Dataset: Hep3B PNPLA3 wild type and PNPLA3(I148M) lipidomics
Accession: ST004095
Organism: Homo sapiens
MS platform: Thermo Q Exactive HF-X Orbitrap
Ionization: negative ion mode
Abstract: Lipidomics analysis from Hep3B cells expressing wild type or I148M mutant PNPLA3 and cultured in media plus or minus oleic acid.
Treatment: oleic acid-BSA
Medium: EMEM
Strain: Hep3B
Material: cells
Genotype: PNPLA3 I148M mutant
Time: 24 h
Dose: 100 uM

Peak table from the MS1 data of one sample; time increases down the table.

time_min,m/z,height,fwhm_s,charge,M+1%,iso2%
11.09,483.4423,9.5e4,8,-,-,-
11.11,802.1449,1.2e5,5,-,-,-
11.11,840.5743,1.2e5,10,-,-,-
11.12,776.1565,2.9e5,6,2,79,-
11.12,782.5335,2.8e5,5,-,-,-
11.12,1608.1205,2.3e5,4,1,80,-
11.12,782.8888,2.3e5,14,-,-,-
11.12,906.5027,2.3e5,20,1,61,-
11.12,928.6064,1.6e5,10,-,-,-
11.12,833.5291,1.2e5,5,-,-,-
11.12,206.6404,1.1e5,6,-,-,-
11.12,783.9070,1.1e5,9,-,-,-
11.14,746.5141,3.5e5,10,-,-,-
11.14,761.5344,1.5e5,11,-,-,-
11.14,1420.0381,1.3e5,6,-,-,-
11.14,206.6450,1.2e5,6,-,-,-
11.15,1634.1355,1.8e5,9,1,125,-
11.15,691.5040,9.5e4,6,-,-,-
11.16,873.5511,2.4e5,11,1,89,-
11.16,776.4378,1.9e5,10,-,-,-
11.16,896.5529,1.8e5,8,-,-,-
11.16,828.6132,1.4e5,9,-,-,-
11.18,718.5307,2.8e5,12,-,-,-
11.18,770.2779,2.1e5,12,-,-,-
11.18,1446.0541,1.9e5,5,-,-,-
11.18,761.5795,1.7e5,10,-,-,-
11.19,481.4624,1.4e5,19,-,-,-
11.21,793.5590,3.2e5,8,-,-,-
11.21,244.9850,1.2e5,10,-,-,-
11.22,1660.1526,1.7e5,4,-,-,-
11.22,200.6448,1.7e5,15,-,-,-
11.24,1669.1244,3.4e5,7,1,90,-
11.24,1562.1277,3.2e5,10,-,-,-
11.24,932.5185,2.1e5,13,-,-,-
11.24,690.5641,1.6e5,9,-,-,-
11.25,200.6401,1.6e5,18,-,-,-
11.27,711.4968,2.4e5,12,-,-,-
11.28,1470.0527,3.3e5,7,1,116,84
11.28,802.1485,2.7e5,7,-,-,-
11.28,744.5471,2.0e5,17,-,-,-
11.28,794.6315,1.9e5,7,-,-,-
11.30,1520.0769,1.7e5,7,-,-,-
11.30,522.4891,1.5e5,6,-,-,-
11.30,1592.0893,1.4e5,8,-,-,-
11.31,1478.0230,2.4e5,4,-,-,-
11.31,795.9763,2.4e5,14,-,-,-
11.32,1572.0982,3.2e5,12,1,83,-
11.32,1525.0935,2.1e5,11,-,-,-
11.32,1518.0731,1.9e5,3,-,-,-
11.34,782.4954,2.8e5,6,-,-,-
11.34,311.1686,2.5e5,32,-,-,-
11.34,1625.0606,2.5e5,4,-,-,-
11.35,899.5666,3.1e5,4,-,-,-
11.37,1617.0937,3.1e5,7,1,114,-
11.37,762.6000,3.0e5,4,-,-,-
11.37,1694.1288,2.8e5,8,-,-,-
11.38,232.9314,3.1e5,7,-,-,-
11.38,701.5828,2.6e5,16,-,-,-
11.38,302.8295,2.5e5,21,-,-,-
11.40,1526.0400,3.1e5,8,-,-,-
11.40,221.6383,3.0e5,5,-,-,-
11.40,878.9115,2.7e5,6,-,-,-
11.41,766.5724,2.9e5,11,-,-,-
11.41,1634.0726,2.7e5,4,-,-,-
11.41,221.6440,2.6e5,5,-,-,-
11.41,894.2950,2.4e5,6,-,-,-
11.43,1673.0749,3.3e5,7,1,124,-
11.43,1015.5087,2.9e5,7,-,-,-
11.43,325.1841,2.1e5,22,-,-,-
11.44,894.4822,3.0e5,10,-,-,-
11.44,1669.1225,2.4e5,5,-,-,-
11.44,1480.0394,2.3e5,6,-,-,-
11.44,802.6473,2.1e5,10,-,-,-
11.44,226.9780,1.8e5,8,-,-,-
11.45,299.9190,2.1e5,15,-,-,-
11.45,878.5123,1.7e5,4,-,-,-
11.47,200.6403,1.2e5,8,-,-,-
11.48,1299.7782,2.7e5,3,-,-,-
11.48,1571.1065,2.5e5,8,-,-,-
11.48,815.5064,1.4e5,7,-,-,-
11.48,1473.0706,1.4e5,8,-,-,-
11.48,344.9791,1.1e5,16,-,-,-
11.50,1544.0881,2.7e5,8,1,97,-
11.50,1586.1361,2.4e5,10,1,104,58
11.50,854.5148,1.8e5,14,-,-,-
11.50,806.5727,1.4e5,8,-,-,-
11.50,673.4815,1.0e5,19,-,-,-
11.51,769.5605,3.2e5,15,-,-,-
11.53,858.5271,2.0e5,8,-,-,-
11.53,1570.1014,2.0e5,9,-,-,-
11.53,1499.0866,1.8e5,11,1,58,-
11.53,1612.1498,1.6e5,9,1,113,-
11.53,834.5679,1.5e5,10,-,-,-
11.53,397.3685,1.0e5,16,-,-,-
11.53,851.5643,8.0e4,5,-,-,-
11.54,775.5968,2.4e5,11,1,28,-
11.54,814.5613,1.6e5,11,-,-,-
11.54,964.5505,1.6e5,14,-,-,-
11.54,481.4626,1.4e5,26,-,-,-
11.54,411.3844,1.3e5,19,-,-,-
11.54,819.5521,1.0e5,16,-,-,-
11.54,1531.0888,1.0e5,8,-,-,-
11.54,711.4978,9.4e4,15,-,-,-
11.54,207.1444,8.3e4,11,-,-,-
11.56,958.5334,2.1e5,7,-,-,-
11.56,835.5707,1.7e5,11,-,-,-
11.56,850.4836,8.5e4,8,-,-,-
11.57,1498.0830,1.9e5,13,-,-,-
11.57,701.5585,1.2e5,13,-,-,-
11.57,662.4982,9.5e4,4,-,-,-
11.57,855.5176,8.5e4,11,-,-,-
11.59,898.5697,1.4e5,12,-,-,-
11.59,594.5110,1.3e5,9,-,-,-
11.59,241.9962,1.2e5,13,-,-,-
11.59,770.5700,1.1e5,18,-,-,-
11.59,782.6380,7.6e4,11,-,-,-
11.60,1594.1017,1.4e5,11,1,102,-
11.60,878.5142,1.4e5,13,-,-,-
11.60,1557.1057,1.1e5,11,1,97,-
11.60,313.2386,7.5e4,4,-,-,-
11.60,748.6166,6.4e4,16,-,-,-
11.62,870.4825,2.7e5,11,1,43,-
11.62,1525.1029,2.2e5,9,1,35,-
11.62,844.5323,1.9e5,18,-,-,-
11.63,481.3324,1.7e5,10,-,-,-
11.63,719.5860,1.3e5,16,1,47,-
11.63,1568.0860,1.1e5,11,1,90,-
11.63,1515.0594,1.0e5,6,1,93,-
11.63,734.6869,1.0e5,8,-,-,-
11.63,1503.0463,8.3e4,6,-,-,-
11.63,938.4705,7.5e4,8,-,-,-
11.63,280.9830,5.0e4,19,-,-,-
11.65,864.5768,2.6e5,15,-,-,-
11.65,214.4198,2.0e5,23,-,-,-
11.65,735.5818,2.0e5,18,1,48,-
11.65,214.1346,1.5e5,66,-,-,-
11.65,740.1628,1.2e5,6,-,-,-
11.65,879.5185,1.1e5,11,-,-,-
11.65,1506.0595,1.1e5,9,-,-,-
11.65,746.4322,1.0e5,7,-,-,-
11.65,1529.0565,1.0e5,8,-,-,-
11.65,407.1688,7.8e4,13,-,-,-
11.65,773.6408,7.5e4,8,-,-,-
11.65,727.6000,6.4e4,9,-,-,-
11.66,747.6148,3.2e5,34,-,-,-
11.66,777.6340,2.7e5,62,-,-,-
11.66,876.4998,2.3e5,12,1,44,-
11.66,1482.0520,2.1e5,5,1,104,55
11.66,425.4002,1.6e5,62,-,-,-
11.66,727.6474,1.3e5,15,-,-,-
11.66,814.5009,1.2e5,7,1,56,-
11.66,860.5847,1.2e5,15,1,48,-
11.66,740.8870,1.2e5,8,-,-,-
11.66,845.5335,1.1e5,16,-,-,-
11.66,812.5809,9.1e4,8,-,-,-
11.66,440.4192,7.6e4,24,-,-,-
11.66,297.1620,7.1e4,16,-,-,-
11.66,249.9636,7.0e4,12,-,-,-
11.66,210.9688,6.1e4,7,-,-,-
11.66,831.6405,5.3e4,6,-,-,-
11.68,814.5389,6.7e4,8,-,-,-
11.69,795.6338,1.2e5,20,-,-,-
11.71,938.5362,7.1e4,10,-,-,-
11.71,313.2385,4.7e4,5,-,-,-
11.72,726.5088,1.6e5,10,1,56,-
11.72,767.5524,1.0e5,7,-,-,-
11.72,1586.1320,9.2e4,12,-,-,-
11.72,299.2589,5.0e4,4,-,-,-
11.74,841.5793,2.7e5,10,-,-,-
11.74,1493.1290,7.9e4,16,1,101,-
11.74,468.4503,5.5e4,21,-,-,-
11.75,734.5349,1.2e5,10,1,51,-
11.75,1563.1332,8.5e4,20,-,-,-
11.75,495.4784,7.8e4,50,-,-,-
11.75,995.5494,7.4e4,13,-,-,-
11.76,933.5791,2.4e5,16,1,49,-
11.76,804.2081,1.2e5,10,-,-,-
11.76,227.0923,4.9e4,5,-,-,-
11.78,1550.2106,2.8e5,9,1,86,47
11.78,1539.1312,9.8e4,6,1,79,-
11.78,581.1385,4.2e4,7,-,-,-
11.79,1582.1876,1.6e5,9,1,56,-
11.79,927.5638,1.6e5,14,1,75,-
11.79,1555.1638,1.5e5,10,1,66,42
11.79,795.5905,1.2e5,11,-,-,-
11.79,1517.1378,9.4e4,17,1,91,-
11.79,758.5800,6.4e4,6,-,-,-
11.79,242.1761,3.9e4,6,-,-,-
11.81,797.1749,1.3e5,7,-,-,-
11.81,798.0005,1.2e5,8,-,-,-
11.81,791.0829,1.1e5,10,-,-,-
11.81,1564.1381,7.6e4,7,-,-,-
11.81,1529.1476,6.6e4,8,1,121,-
11.81,805.2274,5.9e4,7,-,-,-
11.82,787.5719,1.3e5,8,1,34,-
11.82,926.5364,9.5e4,17,-,-,-
11.82,676.4924,8.9e4,6,-,-,-
11.82,1611.1481,7.5e4,8,1,111,-
11.82,1618.1992,7.3e4,5,-,-,-
11.82,798.1918,5.7e4,7,-,-,-
11.82,207.1441,3.7e4,5,-,-,-
11.84,1543.1639,2.7e5,8,1,80,30
11.84,1050.6961,9.0e4,6,-,-,-
11.84,773.5770,8.3e4,7,-,-,-
11.84,921.5198,4.8e4,5,-,-,-
11.85,1581.1812,2.0e5,11,-,-,-
11.85,899.5672,1.9e5,7,1,44,-
11.85,1553.2153,5.6e4,6,-,-,-
11.87,582.5105,2.5e5,7,1,36,-
11.87,236.1051,7.9e4,42,-,-,-
11.87,1164.6864,7.7e4,4,-,-,-
11.87,852.6248,7.4e4,17,-,-,-
11.87,921.5688,7.2e4,4,-,-,-
11.87,1001.5659,6.5e4,13,-,-,-
11.87,958.5352,6.3e4,8,-,-,-
11.88,859.5517,2.7e5,13,1,34,-
11.88,650.4977,1.7e5,8,-,-,-
11.88,214.4172,1.3e5,3,-,-,-
11.88,904.6077,1.2e5,14,-,-,-
11.88,1122.7174,9.9e4,7,-,-,-
11.88,920.5171,8.6e4,15,-,-,-
11.88,831.6468,8.5e4,24,-,-,-
11.88,790.1597,6.1e4,7,-,-,-
11.88,780.5354,5.6e4,8,-,-,-
11.88,849.6188,5.2e4,8,-,-,-
11.88,1051.7007,5.1e4,5,-,-,-
11.88,1613.1548,5.1e4,8,-,-,-
11.90,708.5460,2.5e5,7,-,-,-
11.90,1574.1294,6.8e4,16,-,-,-
11.90,1562.1226,6.8e4,28,-,-,-
11.90,1486.0844,5.6e4,8,-,-,-
11.90,846.5275,5.3e4,10,-,-,-
11.91,1099.2723,1.2e5,8,1,82,94
11.91,1549.1154,8.6e4,18,-,-,-
11.91,1600.1504,6.7e4,10,-,-,-
11.91,1607.1939,6.5e4,8,-,-,-
11.91,239.0594,6.5e4,6,-,-,-
11.94,851.6286,1.2e5,11,-,-,-
11.94,862.5971,1.1e5,12,-,-,-
11.95,875.5667,3.2e5,8,1,70,26
11.95,811.5725,3.1e5,20,1,21,-
11.95,857.6019,2.2e5,14,-,-,-
11.95,923.5829,1.2e5,18,-,-,-
11.95,1518.1354,9.0e4,10,1,61,-
11.97,756.5553,1.7e5,14,-,-,-
11.97,1575.1334,8.6e4,16,-,-,-
11.97,482.4659,5.7e4,18,-,-,-
11.97,770.7235,5.4e4,4,-,-,-
11.98,819.5874,3.0e5,17,-,-,-
11.98,1510.0868,8.9e4,10,1,59,100
11.98,770.4961,8.3e4,10,-,-,-
11.98,1537.1142,7.9e4,16,-,-,-
11.98,426.4034,5.9e4,23,-,-,-
11.98,748.6164,5.7e4,10,-,-,-
11.98,937.5833,5.3e4,4,-,-,-
11.98,764.9124,5.2e4,6,-,-,-
12.00,922.5795,2.8e5,14,-,-,-
12.00,794.5710,1.3e5,17,-,-,-
12.00,894.4821,9.1e4,10,1,63,-
12.00,900.4985,8.5e4,10,-,-,-
12.00,1655.1081,7.4e4,4,-,-,-
12.00,239.0923,6.7e4,9,-,-,-
12.00,863.6014,5.8e4,10,-,-,-
12.00,1550.1127,5.4e4,14,-,-,-
12.01,955.5532,3.6e5,6,1,50,-
12.01,439.4156,1.6e5,64,-,-,-
12.01,1023.5401,1.1e5,3,-,-,-
12.01,838.5900,5.9e4,8,-,-,-
12.01,462.3225,5.2e4,11,-,-,-
12.03,884.5643,3.3e5,24,-,-,-
12.03,762.5997,2.1e5,26,-,-,-
12.03,672.4979,1.5e5,21,-,-,-
12.03,1532.0693,9.6e4,7,-,-,-
12.03,271.2281,5.7e4,14,-,-,-
12.04,509.4937,7.3e4,39,-,-,-
12.04,269.2123,4.8e4,19,-,-,-
12.06,837.5855,2.0e5,15,-,-,-
12.06,896.4975,1.4e5,10,1,38,-
12.06,1513.1044,7.9e4,8,-,-,-
12.06,742.6326,7.8e4,30,-,-,-
12.06,1539.1206,6.4e4,7,-,-,-
12.06,880.5248,6.3e4,8,-,-,-
12.06,737.5522,5.7e4,10,-,-,-
12.06,953.5547,5.5e4,9,-,-,-
12.06,841.6238,5.2e4,10,-,-,-
12.06,766.1647,4.4e4,3,-,-,-
12.07,793.5443,7.1e4,6,-,-,-
12.07,829.5347,6.8e4,16,-,-,-
12.07,233.9301,6.5e4,20,-,-,-
12.07,772.7648,5.2e4,7,-,-,-
12.07,984.5476,5.2e4,14,-,-,-
12.07,815.6484,5.0e4,13,-,-,-
12.07,232.9312,4.6e4,9,-,-,-
12.07,970.5009,4.1e4,4,-,-,-
12.07,310.9311,4.1e4,8,-,-,-
12.08,902.5147,1.5e5,9,1,61,-
12.08,757.5587,9.6e4,19,-,-,-
12.08,702.5867,9.0e4,31,-,-,-
12.08,766.9303,7.4e4,6,1,56,-
12.08,1497.0727,6.8e4,4,-,-,-
12.08,313.2384,6.7e4,28,-,-,-
12.08,1534.0853,6.5e4,5,-,-,-
12.10,796.5117,3.5e5,15,1,53,27
12.10,836.5825,3.4e5,18,-,-,-
12.10,760.5514,2.6e5,13,1,40,-
12.10,473.2825,1.9e5,21,-,-,-
12.10,214.4158,1.2e5,7,-,-,-
12.10,908.5645,6.7e4,13,-,-,-
12.10,499.4354,6.1e4,14,-,-,-
12.10,699.5180,4.7e4,6,-,-,-
12.10,315.2537,3.9e4,19,-,-,-
12.11,728.6008,9.6e4,12,-,-,-
12.11,858.4833,8.5e4,13,-,-,-
12.11,484.9999,7.9e4,27,-,-,-
12.11,1525.1040,7.0e4,8,-,-,-
12.11,868.5977,6.7e4,15,-,-,-
12.11,302.8276,5.9e4,10,-,-,-
12.11,812.5816,5.5e4,7,-,-,-
12.11,716.6166,4.5e4,13,-,-,-
12.13,751.5369,1.7e5,10,-,-,-
12.13,566.5156,1.2e5,8,-,-,-
12.13,244.9852,1.2e5,28,-,-,-
12.13,736.5503,1.1e5,19,-,-,-
12.13,1538.1132,1.0e5,13,-,-,-
12.13,578.4354,9.1e4,6,-,-,-
12.13,236.9297,5.6e4,11,-,-,-
12.13,579.4266,4.5e4,4,-,-,-
12.13,650.7975,3.9e4,6,-,-,-
12.14,757.6465,3.3e5,10,1,57,18
12.14,825.6341,2.7e5,10,1,53,25
12.14,696.4881,2.2e5,7,1,44,-
12.14,453.4313,1.4e5,65,-,-,-
12.14,586.6293,1.0e5,6,-,-,-
12.14,952.5509,9.4e4,18,-,-,-
12.14,474.2859,7.5e4,17,-,-,-
12.14,655.3602,5.9e4,6,-,-,-
12.14,645.6884,5.2e4,5,-,-,-
12.14,295.2278,4.2e4,14,-,-,-
12.16,668.5473,2.6e5,9,1,54,-
12.16,582.2463,1.0e5,6,1,49,-
12.16,608.5070,1.0e5,6,-,-,-
12.16,482.3360,6.6e4,28,-,-,-
12.16,626.5363,6.5e4,6,-,-,-
12.16,1291.0369,6.3e4,6,-,-,-
12.16,621.5214,6.0e4,3,-,-,-
12.16,582.7839,5.9e4,3,-,-,-
12.16,650.1902,5.8e4,4,-,-,-
12.16,774.6388,5.7e4,20,-,-,-
12.16,956.4858,5.0e4,8,-,-,-
12.16,555.4983,4.8e4,12,-,-,-
12.16,746.5450,4.4e4,4,-,-,-
12.16,215.1285,3.9e4,17,-,-,-
12.17,861.5507,1.9e5,9,-,-,-
12.17,882.4818,1.2e5,9,-,-,-
12.17,888.4979,1.2e5,7,1,63,-
12.17,816.5095,1.1e5,7,-,-,-
12.17,816.5199,1.0e5,6,-,-,-
12.17,866.5083,6.0e4,4,-,-,-
12.17,871.5515,5.6e4,14,-,-,-
12.17,758.5763,3.8e4,6,-,-,-
12.19,862.5575,2.1e5,9,1,42,-
12.19,939.5977,1.1e5,7,-,-,-
12.19,846.5282,7.9e4,10,-,-,-
12.19,860.5907,6.2e4,17,-,-,-
12.20,212.9788,3.0e5,63,-,-,-
12.20,1122.7158,1.8e5,10,1,73,33
12.20,570.5105,1.8e5,6,-,-,-
12.20,638.4984,9.7e4,8,-,-,-
12.20,842.5151,7.2e4,14,-,-,-
12.20,735.5186,7.0e4,6,-,-,-
12.20,207.0882,6.2e4,45,-,-,-
12.20,221.1543,5.6e4,16,-,-,-
12.20,770.4954,5.5e4,6,-,-,-
12.20,312.1719,4.4e4,16,-,-,-
12.22,737.6779,1.0e5,10,-,-,-
12.22,805.6653,1.0e5,8,1,56,-
12.23,970.5009,7.1e4,11,-,-,-
12.23,280.9829,6.5e4,32,-,-,-
12.23,964.4857,5.9e4,12,-,-,-
12.23,499.4357,5.2e4,17,-,-,-
12.23,782.4990,4.4e4,14,-,-,-
12.24,763.6008,2.3e5,16,1,52,-
12.24,769.5744,1.2e5,16,1,67,-
12.24,859.5895,1.1e5,22,-,-,-
12.24,967.5516,1.1e5,5,1,53,-
12.24,864.4985,8.6e4,17,-,-,-
12.24,664.5135,5.2e4,5,-,-,-
12.24,233.9302,5.1e4,18,-,-,-
12.24,409.3113,3.6e4,13,-,-,-
12.26,903.5184,9.4e4,8,-,-,-
12.26,930.6231,7.9e4,11,1,52,-
12.26,304.9139,5.4e4,27,-,-,-
12.27,880.5327,1.2e5,11,1,60,-
12.27,226.9656,6.6e4,29,-,-,-
12.27,271.2279,4.1e4,9,-,-,-
12.27,684.5575,3.8e4,6,-,-,-
12.29,241.9960,7.8e4,31,-,-,-
12.29,212.9104,5.2e4,15,-,-,-
12.29,232.9311,4.3e4,14,-,-,-
12.30,299.9189,1.5e5,18,1,15,-
